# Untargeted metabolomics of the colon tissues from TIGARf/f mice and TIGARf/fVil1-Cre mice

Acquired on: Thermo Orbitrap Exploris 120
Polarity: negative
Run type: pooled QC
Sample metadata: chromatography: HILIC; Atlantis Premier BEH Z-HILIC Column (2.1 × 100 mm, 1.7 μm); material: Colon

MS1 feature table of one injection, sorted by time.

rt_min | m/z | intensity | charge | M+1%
3.77 | 93.870 | 4.7e5 | - | -
3.77 | 455.921 | 4.6e5 | - | -
3.77 | 104.535 | 4.3e5 | - | -
3.78 | 202.079 | 4.7e6 | 1 | 13
3.78 | 203.087 | 3.0e6 | - | -
3.78 | 552.894 | 2.4e6 | 1 | 20
3.78 | 786.786 | 7.6e5 | - | -
3.78 | 847.830 | 7.6e5 | - | -
3.78 | 750.848 | 5.5e5 | - | -
3.78 | 982.740 | 6.2e5 | - | -
3.78 | 686.811 | 1.3e6 | - | -
3.79 | 156.987 | 1.2e6 | - | -
3.79 | 828.855 | 4.2e5 | - | -
3.79 | 604.865 | 4.8e5 | - | -
3.80 | 882.765 | 1.0e6 | - | -
3.80 | 884.763 | 7.2e5 | - | -
3.80 | 688.809 | 6.5e5 | - | -
3.80 | 167.021 | 2.1e6 | - | -
3.80 | 630.902 | 1.6e6 | - | -
3.80 | 179.056 | 1.4e6 | - | -
3.80 | 784.788 | 1.2e6 | - | -
3.80 | 588.834 | 9.7e5 | - | -
3.80 | 163.025 | 7.3e5 | - | -
3.80 | 408.911 | 7.0e5 | - | -
3.80 | 632.899 | 6.4e5 | 1 | 28
3.80 | 980.741 | 6.4e5 | - | -
3.80 | 506.888 | 4.7e5 | - | -
3.81 | 336.971 | 3.1e6 | - | -
3.81 | 238.994 | 1.8e6 | - | -
3.81 | 310.934 | 7.5e5 | - | -
3.82 | 157.994 | 2.8e6 | - | -
3.82 | 145.014 | 7.8e5 | - | -
3.82 | 436.945 | 5.3e5 | 1 | 21
3.82 | 338.969 | 4.9e5 | - | -
3.82 | 201.025 | 7.2e5 | - | -
3.82 | 156.988 | 4.4e5 | - | -
3.83 | 400.930 | 4.1e5 | - | -
3.83 | 173.093 | 5.0e5 | - | -
3.84 | 103.004 | 7.6e5 | - | -
3.85 | 165.040 | 6.6e5 | - | -
